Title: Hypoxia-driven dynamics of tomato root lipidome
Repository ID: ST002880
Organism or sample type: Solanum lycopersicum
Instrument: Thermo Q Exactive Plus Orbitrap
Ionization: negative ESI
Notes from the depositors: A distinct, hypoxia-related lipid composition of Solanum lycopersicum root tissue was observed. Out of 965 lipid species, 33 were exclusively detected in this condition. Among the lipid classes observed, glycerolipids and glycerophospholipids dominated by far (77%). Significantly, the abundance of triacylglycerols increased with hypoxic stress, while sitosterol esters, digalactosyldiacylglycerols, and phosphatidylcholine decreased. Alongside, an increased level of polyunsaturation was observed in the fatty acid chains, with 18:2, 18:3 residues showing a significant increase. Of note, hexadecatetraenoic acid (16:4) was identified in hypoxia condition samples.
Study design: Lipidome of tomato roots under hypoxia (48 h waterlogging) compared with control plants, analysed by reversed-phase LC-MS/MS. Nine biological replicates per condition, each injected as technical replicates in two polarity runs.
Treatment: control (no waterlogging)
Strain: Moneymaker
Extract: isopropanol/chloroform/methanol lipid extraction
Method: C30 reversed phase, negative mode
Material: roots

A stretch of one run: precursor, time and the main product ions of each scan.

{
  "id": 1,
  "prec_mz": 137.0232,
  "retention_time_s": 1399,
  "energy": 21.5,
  "mz": [71.0261,71.0297,93.0332,93.0441,137.0230],
  "int": [69,29,100,52,74]
}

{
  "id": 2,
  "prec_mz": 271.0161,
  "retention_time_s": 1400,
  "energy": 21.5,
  "mz": [52.3279,65.7063,70.3638,92.6228,93.7396,97.2651,99.4106,102.4138,106.8274,112.9841,114.1747,265.8957],
  "int": [11,12,71,11,10,12,10,11,14,100,10,11]
}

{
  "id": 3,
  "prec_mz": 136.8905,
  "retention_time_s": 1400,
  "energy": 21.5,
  "mz": [93.0333,93.0445,136.8905],
  "int": [23,16,100]
}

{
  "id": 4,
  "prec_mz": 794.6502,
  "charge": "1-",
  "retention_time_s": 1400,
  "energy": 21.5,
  "mz": [60.9714,68.9943,70.0099,112.9842,119.1245,299.0230,350.3711,401.4029],
  "int": [3,10,36,100,3,4,4,3]
}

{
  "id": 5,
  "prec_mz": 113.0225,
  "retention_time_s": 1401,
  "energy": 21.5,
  "mz": [68.9942],
  "int": [100]
}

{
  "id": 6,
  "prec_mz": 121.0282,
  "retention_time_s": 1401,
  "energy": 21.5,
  "mz": [55.4287,70.1461,84.4719,88.0907,112.5661,117.2061,121.0282],
  "int": [3,22,3,3,3,3,100]
}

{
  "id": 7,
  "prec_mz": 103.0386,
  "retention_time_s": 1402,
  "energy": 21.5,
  "mz": [57.0331,59.0487,99.9238,100.9242,103.0385],
  "int": [100,18,10,20,32]
}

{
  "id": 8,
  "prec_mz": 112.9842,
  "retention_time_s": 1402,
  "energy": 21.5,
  "mz": [68.9942,112.9842],
  "int": [100,10]
}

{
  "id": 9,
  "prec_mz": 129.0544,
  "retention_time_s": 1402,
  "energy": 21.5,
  "mz": [58.9386,64.9751,70.0015,70.0058,85.0277,99.9244,129.0541],
  "int": [14,16,65,100,29,53,36]
}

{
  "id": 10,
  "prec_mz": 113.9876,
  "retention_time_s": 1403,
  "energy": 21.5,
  "mz": [59.0487,68.9942,69.9976,97.9300,113.9877],
  "int": [3,100,85,9,19]
}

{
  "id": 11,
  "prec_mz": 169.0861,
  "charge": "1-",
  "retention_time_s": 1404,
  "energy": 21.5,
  "mz": [71.0487,113.0707,116.9113,125.0958,139.8488,169.0863],
  "int": [6,4,4,100,5,32]
}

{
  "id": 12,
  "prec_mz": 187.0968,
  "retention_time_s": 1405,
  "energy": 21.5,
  "mz": [50.9626,54.0222,125.0959,142.8972,142.9069,143.8980,158.8923,159.8927,169.0860,187.0969],
  "int": [4,3,42,20,5,23,27,40,5,100]
}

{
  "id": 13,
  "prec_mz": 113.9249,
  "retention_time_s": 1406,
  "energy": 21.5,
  "mz": [68.9942,69.9976,97.9298,113.9249],
  "int": [100,85,10,72]
}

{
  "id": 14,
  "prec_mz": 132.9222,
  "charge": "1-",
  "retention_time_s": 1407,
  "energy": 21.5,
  "mz": [100.9322,115.9193,116.9196,132.9222],
  "int": [6,100,5,19]
}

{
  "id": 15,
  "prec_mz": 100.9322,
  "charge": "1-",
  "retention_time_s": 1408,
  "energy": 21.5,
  "mz": [92.0747,94.9448,100.9321],
  "int": [1,1,100]
}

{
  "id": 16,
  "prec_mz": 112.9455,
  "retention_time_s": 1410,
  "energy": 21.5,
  "mz": [68.9942],
  "int": [100]
}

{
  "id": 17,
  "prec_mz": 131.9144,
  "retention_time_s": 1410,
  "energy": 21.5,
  "mz": [71.0238,71.0277,99.9242,100.9321,115.9194],
  "int": [3,7,9,5,100]
}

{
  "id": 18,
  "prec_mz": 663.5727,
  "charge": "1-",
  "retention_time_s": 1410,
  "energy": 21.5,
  "mz": [72.9995,163.0689,381.0454,553.4199,602.0273,619.5852,663.5726],
  "int": [2,2,3,3,3,7,100]
}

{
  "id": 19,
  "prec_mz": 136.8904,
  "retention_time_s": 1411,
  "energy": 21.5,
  "mz": [69.9774,70.0912,70.0955,92.9594,93.0329,93.0442,97.9484,136.8906],
  "int": [3,17,16,3,18,10,3,100]
}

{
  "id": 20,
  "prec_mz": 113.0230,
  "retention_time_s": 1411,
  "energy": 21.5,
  "mz": [68.9942],
  "int": [100]
}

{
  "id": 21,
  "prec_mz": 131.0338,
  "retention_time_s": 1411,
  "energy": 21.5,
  "mz": [70.0012,70.0053,85.0643,87.0435,99.9243,113.9249,115.8359,131.0338],
  "int": [100,16,23,57,51,83,13,33]
}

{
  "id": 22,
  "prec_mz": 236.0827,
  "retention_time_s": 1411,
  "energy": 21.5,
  "mz": [71.0253,71.0292,91.9299,103.9186,113.1300,173.7951,174.0085,176.0244,178.0402,203.9404,204.9402,236.0795],
  "int": [49,21,23,26,15,14,23,95,100,13,16,21]
}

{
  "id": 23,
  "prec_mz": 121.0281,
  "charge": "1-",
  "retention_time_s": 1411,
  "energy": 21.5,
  "mz": [85.8145,97.2630,97.2694,109.8092,121.0282],
  "int": [3,7,9,4,100]
}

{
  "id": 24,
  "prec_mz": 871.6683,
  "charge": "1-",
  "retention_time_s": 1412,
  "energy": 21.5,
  "mz": [71.0235,71.0279,103.0685,118.0871,125.1165,209.0161,271.1970,423.0070,484.4531,506.2922,635.4471],
  "int": [51,100,31,31,28,32,35,30,31,28,28]
}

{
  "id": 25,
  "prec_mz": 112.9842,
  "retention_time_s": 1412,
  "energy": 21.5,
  "mz": [68.9942,112.9842],
  "int": [100,11]
}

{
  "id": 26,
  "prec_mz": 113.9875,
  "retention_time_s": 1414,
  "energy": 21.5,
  "mz": [57.0330,59.0485,68.9942,69.9976,97.9299,113.9876],
  "int": [3,3,100,88,7,21]
}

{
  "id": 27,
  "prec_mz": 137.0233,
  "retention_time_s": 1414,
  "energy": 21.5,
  "mz": [71.0234,71.0274,72.8872,78.8782,90.9638,93.0330,93.0442,106.9349,137.0229],
  "int": [48,58,17,18,15,94,64,18,100]
}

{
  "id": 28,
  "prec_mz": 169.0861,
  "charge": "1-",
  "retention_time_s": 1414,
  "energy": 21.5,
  "mz": [53.0660,54.9467,63.9493,83.0997,125.0958,169.0860],
  "int": [6,5,5,6,100,43]
}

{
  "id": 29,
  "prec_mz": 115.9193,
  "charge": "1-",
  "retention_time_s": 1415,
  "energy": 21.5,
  "mz": [97.9297,99.9244,115.9193],
  "int": [1,11,100]
}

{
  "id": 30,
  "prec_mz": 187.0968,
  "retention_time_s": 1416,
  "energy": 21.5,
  "mz": [71.0249,71.0290,125.0958,142.8967,143.8976,158.8922,159.8928,187.0968],
  "int": [20,12,45,9,12,17,24,100]
}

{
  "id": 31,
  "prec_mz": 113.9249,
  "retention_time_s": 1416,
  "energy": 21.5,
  "mz": [57.0330,59.0487,68.9942,69.9976,97.9298,113.9249],
  "int": [3,4,100,90,7,82]
}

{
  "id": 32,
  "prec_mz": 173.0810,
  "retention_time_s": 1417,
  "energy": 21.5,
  "mz": [64.0752,99.9241,111.0801,115.9193,116.9270,128.9385,129.0542,129.8781,173.0809],
  "int": [8,13,66,8,18,10,9,17,100]
}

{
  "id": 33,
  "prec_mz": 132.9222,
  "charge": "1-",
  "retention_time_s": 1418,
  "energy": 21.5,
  "mz": [100.9320,115.9193,116.9194,132.9222],
  "int": [6,100,5,21]
}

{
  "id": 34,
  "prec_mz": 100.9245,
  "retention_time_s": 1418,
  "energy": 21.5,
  "mz": [99.9243,100.9026,100.9245,100.9321,100.9442,101.0225],
  "int": [35,1,36,100,16,1]
}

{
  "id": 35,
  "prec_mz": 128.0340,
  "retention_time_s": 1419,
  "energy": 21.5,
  "mz": [63.0305,85.0282,101.0228,128.0342],
  "int": [22,22,23,100]
}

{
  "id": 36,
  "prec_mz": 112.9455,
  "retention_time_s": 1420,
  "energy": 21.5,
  "mz": [68.9942],
  "int": [100]
}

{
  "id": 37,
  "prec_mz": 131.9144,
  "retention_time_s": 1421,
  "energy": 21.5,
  "mz": [99.9243,100.9322,115.9193],
  "int": [8,5,100]
}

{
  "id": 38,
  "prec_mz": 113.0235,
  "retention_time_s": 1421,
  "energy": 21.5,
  "mz": [68.9942],
  "int": [100]
}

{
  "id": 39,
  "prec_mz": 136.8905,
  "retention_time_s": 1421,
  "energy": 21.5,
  "mz": [70.0900,70.0941,73.8984,93.0331,93.0443,136.8905],
  "int": [7,25,2,21,9,100]
}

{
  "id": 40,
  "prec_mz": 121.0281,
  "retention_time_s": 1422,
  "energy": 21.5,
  "mz": [81.0832,94.0289,121.0282],
  "int": [3,4,100]
}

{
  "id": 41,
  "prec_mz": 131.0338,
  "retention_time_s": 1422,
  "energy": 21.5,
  "mz": [74.9969,85.0643,87.0436,99.9243,106.9792,113.9248,131.0343],
  "int": [9,14,31,38,9,100,12]
}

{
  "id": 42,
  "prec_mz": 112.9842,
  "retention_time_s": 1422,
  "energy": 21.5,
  "mz": [68.9942,112.9842],
  "int": [100,10]
}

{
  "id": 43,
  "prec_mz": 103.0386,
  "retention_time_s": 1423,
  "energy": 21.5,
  "mz": [57.0330,59.0486,67.0237,97.9630,103.0385],
  "int": [100,35,10,10,27]
}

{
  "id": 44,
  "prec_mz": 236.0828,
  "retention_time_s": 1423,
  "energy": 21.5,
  "mz": [71.0244,71.0283,91.9301,103.9189,174.0085,176.0241,178.0400,203.9408,204.9392,236.0813],
  "int": [25,37,27,16,27,82,100,16,19,37]
}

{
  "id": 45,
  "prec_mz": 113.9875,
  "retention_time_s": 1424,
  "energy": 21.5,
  "mz": [57.0330,68.9942,69.9976,97.9298,113.9875],
  "int": [3,100,92,4,22]
}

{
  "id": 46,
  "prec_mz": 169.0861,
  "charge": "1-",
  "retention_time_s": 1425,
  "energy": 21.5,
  "mz": [71.0487,97.2632,97.2695,99.2051,125.0959,169.0862],
  "int": [6,10,13,6,100,36]
}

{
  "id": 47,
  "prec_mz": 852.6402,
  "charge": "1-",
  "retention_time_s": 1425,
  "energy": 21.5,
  "mz": [70.0038,100.9321,115.9192,158.9744,593.5771],
  "int": [24,14,45,100,3]
}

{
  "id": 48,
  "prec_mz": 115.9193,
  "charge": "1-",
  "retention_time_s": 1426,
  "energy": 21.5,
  "mz": [97.9301,99.9243,115.9193],
  "int": [1,11,100]
}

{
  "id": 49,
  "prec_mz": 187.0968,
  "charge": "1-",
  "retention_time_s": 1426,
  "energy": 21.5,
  "mz": [71.0275,80.0773,92.9867,125.0958,130.8994,142.8974,143.8979,158.8922,159.8934,187.0967],
  "int": [19,4,4,37,4,5,10,7,6,100]
}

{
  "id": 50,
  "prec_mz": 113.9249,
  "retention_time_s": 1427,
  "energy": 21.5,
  "mz": [59.0488,68.9942,69.9976,97.9297,113.9249],
  "int": [5,100,93,4,26]
}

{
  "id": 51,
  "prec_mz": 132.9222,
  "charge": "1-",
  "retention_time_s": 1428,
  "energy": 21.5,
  "mz": [100.9327,102.8827,103.0142,115.9194,116.9195,132.9223],
  "int": [7,3,3,100,7,19]
}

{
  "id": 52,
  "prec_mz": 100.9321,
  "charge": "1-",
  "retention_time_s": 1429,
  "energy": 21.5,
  "mz": [71.0127,71.0169,79.1021,100.9321],
  "int": [14,13,4,100]
}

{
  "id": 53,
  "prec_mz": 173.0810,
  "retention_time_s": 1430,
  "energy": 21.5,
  "mz": [70.8907,71.0262,83.0595,111.0802,145.0350,173.0813],
  "int": [9,47,10,51,9,100]
}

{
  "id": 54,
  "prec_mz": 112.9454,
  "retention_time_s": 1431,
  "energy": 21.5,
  "mz": [68.9942],
  "int": [100]
}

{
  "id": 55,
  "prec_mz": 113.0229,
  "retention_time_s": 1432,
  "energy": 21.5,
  "mz": [68.9942],
  "int": [100]
}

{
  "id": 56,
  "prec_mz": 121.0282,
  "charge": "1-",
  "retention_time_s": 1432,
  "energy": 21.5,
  "mz": [70.6083,79.1522,93.1571,100.2515,116.5302,121.0282],
  "int": [25,3,4,3,4,100]
}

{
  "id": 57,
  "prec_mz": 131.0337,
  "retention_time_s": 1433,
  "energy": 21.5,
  "mz": [71.0276,85.0646,87.0435,99.9244,105.0972,113.9249,131.0337],
  "int": [95,44,100,31,24,52,50]
}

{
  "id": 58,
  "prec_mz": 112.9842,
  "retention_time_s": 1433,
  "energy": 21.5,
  "mz": [68.9942,112.9842],
  "int": [100,10]
}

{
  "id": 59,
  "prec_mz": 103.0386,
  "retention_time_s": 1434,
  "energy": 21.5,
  "mz": [57.0331,59.0487,70.4817,70.4860,73.7552,77.2537,80.3994,88.4299,100.4404,103.0387],
  "int": [100,37,59,27,11,11,11,12,11,29]
}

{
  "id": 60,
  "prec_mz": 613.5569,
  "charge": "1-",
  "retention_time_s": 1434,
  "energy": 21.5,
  "mz": [66.8987,71.0268,71.0308,84.0209,178.2147,242.8462,450.8767,515.2720,545.6501,569.5690,613.5567],
  "int": [2,4,4,2,2,2,2,2,2,7,100]
}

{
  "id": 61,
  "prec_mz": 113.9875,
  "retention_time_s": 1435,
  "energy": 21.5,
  "mz": [59.0484,68.9942,69.9976,97.9295,113.9878],
  "int": [4,100,88,4,22]
}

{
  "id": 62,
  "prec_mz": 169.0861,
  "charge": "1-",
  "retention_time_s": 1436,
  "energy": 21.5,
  "mz": [55.9611,69.8973,69.9017,71.0488,109.0610,125.0958,169.0865],
  "int": [5,38,17,8,6,100,34]
}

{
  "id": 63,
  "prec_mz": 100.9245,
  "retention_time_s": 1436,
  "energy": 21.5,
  "mz": [88.0984,100.9245],
  "int": [3,100]
}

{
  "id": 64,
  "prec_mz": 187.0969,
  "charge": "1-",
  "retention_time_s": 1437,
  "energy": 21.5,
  "mz": [60.9293,102.9325,125.0958,142.8968,143.8977,158.8922,159.8925,187.0968],
  "int": [4,4,43,16,14,19,18,100]
}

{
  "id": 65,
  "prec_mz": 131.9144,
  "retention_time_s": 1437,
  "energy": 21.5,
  "mz": [71.0272,99.9243,100.9324,115.9194],
  "int": [7,12,5,100]
}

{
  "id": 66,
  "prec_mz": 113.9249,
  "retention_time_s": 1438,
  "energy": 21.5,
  "mz": [57.0329,59.0487,68.9943,69.9976,97.9299,113.9249],
  "int": [4,4,100,96,8,77]
}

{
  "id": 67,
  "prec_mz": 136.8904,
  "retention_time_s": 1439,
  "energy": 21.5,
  "mz": [53.0303,63.9518,71.0257,71.0292,93.0331,93.0443,136.8905],
  "int": [3,3,15,5,16,13,100]
}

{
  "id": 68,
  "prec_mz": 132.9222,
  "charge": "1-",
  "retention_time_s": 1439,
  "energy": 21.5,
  "mz": [100.9323,115.9193,116.9197,132.9222],
  "int": [6,100,4,20]
}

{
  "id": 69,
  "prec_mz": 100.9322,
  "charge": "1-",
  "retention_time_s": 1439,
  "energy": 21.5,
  "mz": [99.9244,100.1336,100.9027,100.9246,100.9321,100.9441,100.9653],
  "int": [34,1,1,33,100,14,1]
}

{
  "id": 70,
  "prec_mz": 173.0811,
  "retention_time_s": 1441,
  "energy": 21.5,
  "mz": [60.0188,99.9242,111.0801,116.9271,129.8783,131.0837,145.0348,173.0811],
  "int": [9,16,66,14,20,9,12,100]
}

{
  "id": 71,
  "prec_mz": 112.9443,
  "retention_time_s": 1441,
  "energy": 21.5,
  "mz": [68.9942],
  "int": [100]
}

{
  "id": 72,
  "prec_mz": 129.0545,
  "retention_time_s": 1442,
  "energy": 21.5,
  "mz": [55.0853,71.0261,71.0297,85.0280,99.9243,129.0542],
  "int": [22,100,46,69,41,39]
}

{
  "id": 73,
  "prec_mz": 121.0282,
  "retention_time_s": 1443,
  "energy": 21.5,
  "mz": [52.4083,52.9217,54.2803,65.4522,70.1890,70.7566,70.7603,75.6884,121.0282],
  "int": [3,3,2,3,3,14,5,3,100]
}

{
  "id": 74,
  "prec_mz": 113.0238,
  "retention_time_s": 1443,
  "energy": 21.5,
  "mz": [68.9942],
  "int": [100]
}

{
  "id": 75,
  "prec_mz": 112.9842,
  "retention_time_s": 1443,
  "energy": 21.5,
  "mz": [68.9942,112.9842],
  "int": [100,10]
}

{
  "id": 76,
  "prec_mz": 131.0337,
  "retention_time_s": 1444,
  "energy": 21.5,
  "mz": [71.0226,71.0266,85.0645,87.0436,98.9379,99.9244,109.0918,113.9249,131.0338],
  "int": [12,22,10,26,10,34,7,100,15]
}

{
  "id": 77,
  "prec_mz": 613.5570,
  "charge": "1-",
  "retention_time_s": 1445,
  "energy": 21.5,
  "mz": [71.0216,71.0285,105.9635,302.9853,569.5662,613.5565],
  "int": [2,6,2,2,4,100]
}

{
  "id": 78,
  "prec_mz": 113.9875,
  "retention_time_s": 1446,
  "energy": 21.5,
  "mz": [59.0487,68.9942,69.9976,97.9300,113.9877],
  "int": [4,100,86,10,19]
}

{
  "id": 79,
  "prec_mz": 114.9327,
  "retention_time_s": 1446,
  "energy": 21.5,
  "mz": [68.9942,97.9298,99.9243,114.9327],
  "int": [37,8,44,100]
}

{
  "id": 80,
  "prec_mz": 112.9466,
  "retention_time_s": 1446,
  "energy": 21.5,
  "mz": [68.9942],
  "int": [100]
}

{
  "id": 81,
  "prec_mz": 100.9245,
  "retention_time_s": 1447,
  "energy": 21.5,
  "mz": [83.9293,100.9245],
  "int": [2,100]
}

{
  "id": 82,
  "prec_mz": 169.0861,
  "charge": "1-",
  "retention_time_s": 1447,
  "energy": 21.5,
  "mz": [71.0488,125.0959,158.8795,169.0863],
  "int": [12,100,6,31]
}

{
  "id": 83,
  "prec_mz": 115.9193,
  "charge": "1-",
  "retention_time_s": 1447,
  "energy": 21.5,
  "mz": [99.9243,115.9193],
  "int": [11,100]
}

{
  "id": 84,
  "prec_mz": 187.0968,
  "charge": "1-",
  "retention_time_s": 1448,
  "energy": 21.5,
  "mz": [74.0771,88.9963,113.9245,125.0959,142.8969,143.8977,158.8921,159.8929,187.0968],
  "int": [4,4,5,39,18,22,31,33,100]
}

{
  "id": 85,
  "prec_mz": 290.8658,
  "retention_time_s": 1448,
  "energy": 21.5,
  "mz": [164.8882,258.8486,258.8756],
  "int": [10,7,100]
}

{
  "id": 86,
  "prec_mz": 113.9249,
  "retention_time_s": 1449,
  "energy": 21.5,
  "mz": [59.0487,68.9942,69.9976,97.9298,113.9249],
  "int": [4,100,89,9,92]
}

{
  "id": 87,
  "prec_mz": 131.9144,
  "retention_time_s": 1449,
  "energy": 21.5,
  "mz": [99.9243,100.9322,115.9193],
  "int": [11,6,100]
}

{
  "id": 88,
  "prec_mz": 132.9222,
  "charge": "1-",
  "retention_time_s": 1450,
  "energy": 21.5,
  "mz": [100.9321,115.9193,116.9195,132.9221],
  "int": [6,100,5,22]
}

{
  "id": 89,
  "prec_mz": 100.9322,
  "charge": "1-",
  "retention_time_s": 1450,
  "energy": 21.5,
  "mz": [99.9243,100.9246,100.9321,100.9443],
  "int": [33,32,100,21]
}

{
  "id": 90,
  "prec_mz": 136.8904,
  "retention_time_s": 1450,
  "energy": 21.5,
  "mz": [81.9681,93.0330,93.0443,136.8905],
  "int": [3,18,12,100]
}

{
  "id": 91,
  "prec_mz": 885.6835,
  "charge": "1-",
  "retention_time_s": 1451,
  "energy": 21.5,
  "mz": [67.7682,70.1448,88.1991,113.7486,118.6967,118.7968,149.5157,228.6164],
  "int": [13,100,11,10,10,12,11,11]
}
